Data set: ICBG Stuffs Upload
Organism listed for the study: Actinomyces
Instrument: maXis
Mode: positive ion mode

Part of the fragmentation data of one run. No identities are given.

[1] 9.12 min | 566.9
565.3 ... 13
434.9 ... 8
408.9 ... 9
321.1 ... 8
314.2 ... 9
228.0 ... 15
227.0 ... 86
178.9 ... 9
159.0 ... 8
159.0 ... 100
141.0 ... 9
107.2 ... 8
91.0 ... 14
87.2 ... 9

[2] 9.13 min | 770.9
770.6 ... 7
745.9 ... 6
492.8 ... 5
434.8 ... 5
430.9 ... 12
362.9 ... 23
294.9 ... 9
271.0 ... 5
227.0 ... 100
226.8 ... 5
177.0 ... 6
159.0 ... 41
119.9 ... 5
62.8 ... 6

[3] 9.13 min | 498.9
456.3 ... 17
301.2 ... 17
298.9 ... 26
227.0 ... 85
210.5 ... 20
184.9 ... 18
181.0 ... 23
159.0 ... 23
159.0 ... 100
144.9 ... 19
126.7 ... 20
113.9 ... 16
81.8 ... 22
57.7 ... 19

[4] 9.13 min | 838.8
464.3 ... 6
430.9 ... 20
413.3 ... 5
364.9 ... 5
362.9 ... 45
297.0 ... 5
294.9 ... 12
287.0 ... 19
265.0 ... 6
227.0 ... 100
201.6 ... 5
183.9 ... 6
178.0 ... 6
159.0 ... 22

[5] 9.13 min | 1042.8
842.5 ... 10
841.5 ... 12
702.9 ... 10
566.9 ... 18
498.9 ... 15
465.2 ... 10
431.9 ... 11
430.9 ... 43
366.9 ... 10
362.9 ... 69
228.0 ... 13
227.0 ... 100
159.0 ... 22
46.3 ... 10

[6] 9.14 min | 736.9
737.0 ... 34
679.6 ... 30
679.2 ... 33
670.4 ... 29
507.3 ... 27
363.2 ... 31
362.9 ... 27
298.9 ... 27
230.9 ... 26
226.9 ... 100
212.7 ... 26
188.3 ... 30
162.9 ... 50
159.0 ... 92

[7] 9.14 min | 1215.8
1216.0 ... 26
1215.7 ... 73
860.7 ... 31
803.3 ... 27
700.8 ... 25
587.4 ... 31
467.2 ... 25
363.2 ... 32
362.9 ... 85
266.0 ... 33
229.0 ... 30
227.0 ... 30
226.9 ... 100
159.0 ... 69

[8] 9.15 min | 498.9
498.8 ... 13
315.2 ... 13
269.1 ... 13
230.9 ... 20
229.0 ... 13
227.0 ... 17
226.9 ... 59
213.0 ... 13
162.9 ... 24
159.0 ... 100
119.0 ... 14
112.7 ... 14
93.9 ... 13
91.0 ... 16

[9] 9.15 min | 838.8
728.8 ... 5
566.9 ... 7
430.9 ... 24
362.9 ... 34
329.2 ... 7
294.9 ... 13
287.0 ... 22
248.9 ... 6
228.0 ... 10
227.0 ... 100
174.0 ... 5
159.0 ... 22
114.4 ... 5
72.4 ... 6

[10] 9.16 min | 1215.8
1215.7 ... 100
702.8 ... 23
528.9 ... 26
465.2 ... 23
430.9 ... 37
371.2 ... 22
325.0 ... 26
269.0 ... 23
228.0 ... 22
227.0 ... 21
227.0 ... 99
203.1 ... 23
159.0 ... 38
91.0 ... 26

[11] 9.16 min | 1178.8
1122.7 ... 14
841.5 ... 22
634.9 ... 19
580.9 ... 18
498.9 ... 42
444.9 ... 23
430.9 ... 61
407.3 ... 18
362.9 ... 15
294.9 ... 14
227.0 ... 100
159.0 ... 15
142.6 ... 16
58.0 ... 18

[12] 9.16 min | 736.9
736.5 ... 33
734.5 ... 31
716.1 ... 32
642.5 ... 32
565.3 ... 30
555.4 ... 33
554.4 ... 32
498.9 ... 40
472.9 ... 29
430.9 ... 39
227.0 ... 100
159.0 ... 96
115.2 ... 30
99.0 ... 29

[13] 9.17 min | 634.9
430.9 ... 9
375.1 ... 8
320.9 ... 13
295.0 ... 10
230.9 ... 14
228.0 ... 8
227.0 ... 87
202.5 ... 9
170.5 ... 8
159.0 ... 100
91.0 ... 23
65.4 ... 10
63.7 ... 8
57.4 ... 9

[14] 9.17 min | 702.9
702.6 ... 8
702.5 ... 5
700.3 ... 6
600.4 ... 6
430.9 ... 6
362.9 ... 10
230.9 ... 8
229.0 ... 5
227.0 ... 100
199.1 ... 6
159.0 ... 56
158.8 ... 6
67.7 ... 5
48.5 ... 6

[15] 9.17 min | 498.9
496.8 ... 18
432.5 ... 17
413.3 ... 16
298.9 ... 19
227.0 ... 68
162.9 ... 28
159.0 ... 100
158.9 ... 17
144.9 ... 17
117.0 ... 16
103.9 ... 17
91.0 ... 47
55.1 ... 19
46.0 ... 17

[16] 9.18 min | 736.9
599.5 ... 19
553.4 ... 20
505.9 ... 18
434.9 ... 19
430.9 ... 29
426.3 ... 18
362.9 ... 31
294.9 ... 26
287.0 ... 22
227.0 ... 100
215.0 ... 19
206.8 ... 18
159.0 ... 42
154.4 ... 20

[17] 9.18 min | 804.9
801.7 ... 22
784.2 ... 20
707.8 ... 23
692.8 ... 23
563.3 ... 20
498.9 ... 22
487.3 ... 21
430.9 ... 47
363.0 ... 24
351.1 ... 22
327.0 ... 23
242.8 ... 26
227.0 ... 100
193.4 ... 25

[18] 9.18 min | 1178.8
841.5 ... 28
770.8 ... 20
702.9 ... 24
498.9 ... 19
430.9 ... 30
362.9 ... 42
361.8 ... 18
287.0 ... 26
230.9 ... 18
228.0 ... 20
227.0 ... 100
122.9 ... 18
85.5 ... 17
66.3 ... 18

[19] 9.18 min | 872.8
873.1 ... 21
465.3 ... 21
465.2 ... 30
454.2 ... 21
393.3 ... 21
391.2 ... 20
362.9 ... 44
352.9 ... 24
337.2 ... 22
287.0 ... 27
227.0 ... 100
161.0 ... 21
159.0 ... 94
158.4 ... 22

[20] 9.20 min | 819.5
817.7 ... 27
815.6 ... 21
575.4 ... 25
538.5 ... 38
537.5 ... 47
311.9 ... 19
298.9 ... 28
284.0 ... 28
283.1 ... 24
283.0 ... 100
243.9 ... 19
237.1 ... 20
226.9 ... 68
136.9 ... 18

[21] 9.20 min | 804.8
563.4 ... 23
531.4 ... 23
509.2 ... 20
498.9 ... 22
430.9 ... 32
420.9 ... 22
414.3 ... 21
362.9 ... 35
242.9 ... 20
227.0 ... 100
165.1 ... 20
159.0 ... 27
149.6 ... 22
46.1 ... 20

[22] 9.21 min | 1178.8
841.5 ... 38
706.8 ... 28
702.8 ... 36
566.9 ... 45
498.9 ... 33
484.4 ... 32
451.7 ... 30
444.9 ... 52
430.9 ... 49
377.0 ... 29
294.9 ... 100
227.0 ... 78
220.7 ... 27
167.3 ... 27

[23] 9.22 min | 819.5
819.5 ... 18
816.5 ... 13
564.3 ... 13
539.5 ... 18
537.5 ... 13
285.0 ... 12
284.0 ... 13
283.0 ... 100
265.1 ... 15
191.2 ... 14
185.0 ... 12
159.0 ... 13
148.1 ... 12
125.1 ... 13

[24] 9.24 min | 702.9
670.5 ... 23
565.1 ... 19
456.9 ... 20
412.8 ... 20
372.0 ... 20
313.8 ... 21
304.2 ... 19
246.9 ... 18
227.0 ... 100
201.0 ... 18
159.0 ... 56
157.1 ... 21
111.6 ... 22
111.1 ... 24

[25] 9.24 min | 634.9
611.7 ... 23
600.7 ... 18
393.2 ... 26
279.1 ... 20
277.1 ... 23
263.1 ... 19
229.0 ... 16
226.9 ... 100
161.0 ... 27
159.0 ... 29
123.0 ... 20
91.5 ... 17
91.0 ... 22
72.1 ... 19

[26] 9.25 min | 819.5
819.5 ... 10
670.4 ... 10
537.5 ... 18
473.8 ... 13
285.0 ... 16
283.0 ... 100
261.3 ... 11
239.2 ... 10
227.0 ... 10
224.4 ... 10
203.1 ... 13
163.0 ... 10
159.0 ... 18
128.0 ... 10

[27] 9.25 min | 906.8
841.5 ... 77
630.2 ... 31
452.8 ... 33
427.9 ... 31
362.9 ... 62
287.0 ... 42
287.0 ... 78
269.0 ... 57
226.9 ... 100
211.1 ... 31
200.3 ... 34
164.9 ... 35
159.0 ... 61
96.7 ... 37

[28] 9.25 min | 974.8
628.3 ... 31
545.3 ... 30
508.3 ... 27
440.9 ... 29
437.2 ... 33
423.2 ... 27
386.1 ... 27
363.9 ... 30
307.0 ... 30
287.0 ... 43
272.9 ... 31
226.9 ... 100
96.3 ... 29
63.5 ... 34

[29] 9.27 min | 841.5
841.5 ... 21
619.7 ... 22
568.0 ... 19
564.7 ... 20
563.5 ... 21
364.8 ... 23
362.9 ... 24
294.9 ... 21
288.0 ... 31
287.0 ... 100
283.0 ... 52
226.9 ... 44
153.6 ... 21
137.1 ... 19

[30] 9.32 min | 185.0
157.1 ... 30
141.0 ... 26
132.0 ... 30
127.0 ... 41
119.1 ... 41
117.0 ... 100
114.9 ... 42
105.0 ... 24
101.9 ... 35
101.0 ... 92
99.0 ... 25
84.7 ... 31
71.5 ... 38
55.5 ... 32

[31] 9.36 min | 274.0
250.9 ... 31
217.0 ... 26
214.9 ... 26
176.9 ... 26
158.9 ... 100
156.9 ... 36
156.9 ... 28
147.9 ... 36
140.9 ... 54
135.0 ... 29
132.9 ... 26
127.0 ... 28
112.9 ... 29
56.4 ... 25

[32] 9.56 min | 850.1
808.0 ... 100
696.0 ... 26
694.0 ... 29
686.2 ... 33
564.0 ... 27
558.8 ... 26
456.7 ... 24
381.8 ... 24
340.0 ... 23
273.0 ... 24
245.9 ... 25
203.0 ... 27
194.0 ... 34
81.0 ... 29

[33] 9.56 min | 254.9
239.5 ... 41
234.9 ... 100
233.0 ... 40
216.9 ... 49
198.4 ... 47
195.9 ... 41
183.9 ... 81
180.9 ... 39
168.9 ... 36
165.9 ... 41
105.4 ... 40
99.6 ... 40
81.6 ... 40
77.0 ... 38

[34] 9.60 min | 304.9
284.4 ... 46
263.9 ... 100
261.9 ... 46
247.9 ... 55
245.9 ... 46
237.9 ... 54
231.9 ... 54
228.9 ... 65
227.9 ... 76
219.9 ... 46
209.9 ... 46
171.9 ... 52
162.9 ... 46
143.9 ... 50

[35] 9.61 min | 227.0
227.1 ... 37
193.0 ... 34
189.9 ... 41
182.9 ... 34
178.5 ... 34
175.0 ... 88
167.0 ... 39
160.4 ... 38
157.0 ... 34
157.0 ... 62
146.0 ... 37
140.0 ... 46
139.0 ... 100
96.9 ... 35

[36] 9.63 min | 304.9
270.9 ... 23
268.9 ... 24
263.9 ... 100
259.9 ... 27
252.9 ... 24
245.9 ... 43
241.9 ... 24
227.9 ... 47
206.9 ... 24
160.9 ... 24
154.1 ... 25
141.0 ... 24
89.9 ... 23
53.3 ... 27

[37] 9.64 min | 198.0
177.0 ... 89
175.0 ... 78
175.0 ... 46
158.0 ... 62
157.0 ... 54
148.5 ... 33
141.0 ... 64
139.0 ... 100
131.0 ... 36
123.0 ... 36
121.0 ... 65
110.4 ... 34
94.4 ... 36
70.2 ... 36

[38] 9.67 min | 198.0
186.0 ... 22
175.0 ... 69
164.0 ... 20
159.0 ... 33
157.0 ... 49
149.9 ... 22
140.9 ... 34
139.0 ... 51
137.8 ... 22
134.9 ... 26
125.4 ... 22
122.9 ... 29
121.0 ... 100
73.7 ... 20

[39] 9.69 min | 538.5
451.5 ... 32
444.3 ... 35
433.9 ... 36
424.5 ... 38
395.5 ... 100
349.0 ... 33
348.5 ... 38
344.8 ... 33
312.5 ... 36
306.9 ... 32
303.5 ... 31
292.5 ... 33
289.6 ... 32
207.5 ... 32

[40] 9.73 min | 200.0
178.0 ... 42
177.0 ... 76
175.0 ... 77
173.0 ... 35
159.0 ... 58
157.0 ... 75
157.0 ... 50
141.0 ... 100
140.4 ... 34
139.0 ... 74
132.0 ... 44
122.9 ... 39
121.0 ... 45
96.5 ... 35

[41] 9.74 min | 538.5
452.3 ... 46
404.5 ... 100
395.5 ... 62
386.0 ... 50
362.7 ... 57
340.0 ... 46
339.5 ... 82
325.3 ... 50
313.0 ... 51
312.5 ... 46
312.5 ... 58
283.5 ... 46
185.3 ... 48
134.7 ... 44

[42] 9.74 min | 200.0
195.0 ... 48
175.0 ... 83
174.9 ... 42
173.9 ... 38
170.3 ... 39
162.0 ... 44
159.0 ... 91
141.0 ... 44
139.0 ... 61
132.0 ... 39
123.0 ... 39
121.0 ... 100
113.9 ... 39
45.5 ... 41

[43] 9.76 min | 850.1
808.0 ... 100
722.9 ... 26
706.7 ... 34
684.7 ... 24
676.0 ... 30
582.0 ... 24
452.0 ... 27
373.2 ... 28
299.9 ... 33
259.0 ... 27
250.9 ... 41
222.9 ... 26
194.3 ... 30
126.0 ... 28

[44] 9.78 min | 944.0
944.0 ... 100
859.6 ... 22
847.1 ... 25
831.6 ... 27
813.1 ... 29
768.6 ... 32
766.8 ... 32
749.6 ... 21
736.1 ... 34
713.7 ... 27
679.7 ... 27
636.7 ... 26
579.2 ... 37
442.5 ... 29

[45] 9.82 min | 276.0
248.6 ... 37
234.9 ... 100
216.9 ... 28
198.9 ... 34
194.8 ... 28
185.9 ... 31
184.0 ... 29
183.9 ... 57
178.9 ... 39
168.9 ... 41
166.3 ... 29
165.9 ... 47
99.1 ... 34
72.3 ... 30

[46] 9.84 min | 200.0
177.0 ... 74
160.0 ... 40
159.0 ... 49
157.0 ... 100
141.0 ... 38
139.0 ... 25
123.8 ... 25
122.9 ... 31
121.0 ... 60
116.9 ... 28
109.9 ... 36
106.2 ... 31
103.9 ... 26
48.4 ... 24

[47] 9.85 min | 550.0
491.8 ... 30
381.8 ... 34
370.7 ... 37
337.0 ... 34
329.5 ... 30
318.9 ... 30
318.0 ... 33
299.9 ... 31
292.9 ... 52
225.0 ... 31
166.0 ... 28
134.0 ... 33
117.0 ... 30
116.0 ... 100

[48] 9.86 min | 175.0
175.0 ... 53
175.0 ... 100
170.9 ... 70
158.9 ... 38
145.3 ... 68
143.3 ... 44
139.0 ... 77
134.9 ... 48
120.9 ... 57
114.0 ... 58
107.0 ... 69
79.1 ... 58
74.0 ... 54
53.0 ... 52

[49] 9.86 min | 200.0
177.0 ... 48
175.0 ... 75
165.0 ... 35
159.0 ... 37
158.0 ... 31
157.0 ... 100
151.9 ... 28
141.0 ... 80
139.0 ... 40
121.0 ... 90
116.9 ... 28
109.1 ... 27
90.4 ... 27
65.3 ... 29

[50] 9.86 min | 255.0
248.9 ... 29
239.9 ... 32
235.0 ... 100
216.9 ... 73
198.9 ... 62
185.9 ... 36
183.9 ... 47
180.9 ... 32
179.2 ... 34
170.9 ... 40
168.9 ... 45
160.9 ... 49
131.8 ... 30
85.8 ... 31

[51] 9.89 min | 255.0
234.9 ... 96
221.9 ... 36
213.9 ... 48
198.9 ... 100
196.4 ... 38
185.9 ... 41
181.9 ... 41
180.9 ... 58
178.9 ... 37
162.0 ... 43
121.6 ... 33
101.5 ... 34
94.1 ... 32
79.8 ... 32

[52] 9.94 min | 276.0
235.0 ... 100
220.9 ... 21
216.9 ... 28
209.9 ... 20
198.9 ... 82
187.9 ... 18
186.9 ... 18
183.9 ... 21
180.9 ... 23
174.9 ... 24
168.9 ... 30
165.9 ... 67
106.0 ... 21
101.4 ... 18

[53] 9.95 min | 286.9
270.9 ... 51
263.5 ... 59
246.9 ... 47
245.9 ... 93
235.0 ... 100
230.9 ... 56
226.9 ... 52
223.4 ... 55
218.9 ... 93
210.8 ... 54
209.9 ... 67
192.0 ... 61
189.4 ... 53
134.4 ... 48

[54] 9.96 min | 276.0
241.4 ... 16
234.9 ... 85
216.9 ... 100
215.9 ... 30
214.9 ... 17
213.9 ... 27
201.9 ... 30
198.9 ... 67
183.9 ... 17
180.9 ... 15
167.9 ... 29
165.9 ... 15
133.9 ... 16
106.5 ... 19

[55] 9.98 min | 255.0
234.9 ... 33
218.9 ... 23
216.9 ... 100
203.9 ... 31
200.9 ... 23
198.9 ... 31
195.9 ... 23
185.9 ... 55
177.9 ... 26
168.9 ... 34
166.9 ... 25
139.3 ... 21
125.0 ... 21
86.8 ... 22

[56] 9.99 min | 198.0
178.9 ... 28
177.0 ... 45
175.0 ... 67
171.0 ... 28
159.0 ... 44
157.0 ... 100
149.0 ... 35
141.0 ... 44
139.0 ... 76
122.9 ... 57
120.9 ... 26
73.9 ... 28
70.6 ... 25
67.5 ... 27

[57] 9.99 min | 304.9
281.2 ... 26
275.4 ... 25
263.9 ... 100
245.9 ... 46
237.9 ... 48
227.9 ... 61
216.5 ... 23
209.9 ... 39
201.0 ... 29
200.5 ... 25
128.9 ... 23
119.1 ... 23
89.4 ... 22
59.9 ... 22

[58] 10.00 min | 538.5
510.3 ... 70
462.2 ... 66
453.9 ... 87
451.5 ... 76
395.5 ... 100
386.5 ... 66
385.5 ... 72
377.5 ... 65
357.9 ... 65
328.8 ... 67
292.5 ... 88
248.9 ... 72
95.0 ... 63
50.7 ... 73

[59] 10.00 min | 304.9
292.9 ... 26
263.9 ... 100
245.9 ... 64
239.1 ... 22
237.9 ... 33
235.0 ... 22
227.9 ... 74
216.9 ... 23
208.4 ... 21
184.9 ... 23
167.2 ... 23
166.1 ... 23
140.1 ... 23
134.1 ... 23

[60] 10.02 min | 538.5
451.5 ... 50
442.5 ... 93
434.0 ... 58
378.0 ... 56
348.5 ... 51
339.6 ... 59
330.5 ... 100
318.9 ... 54
312.5 ... 80
296.8 ... 75
292.5 ... 60
247.9 ... 57
112.0 ... 48
102.1 ... 50
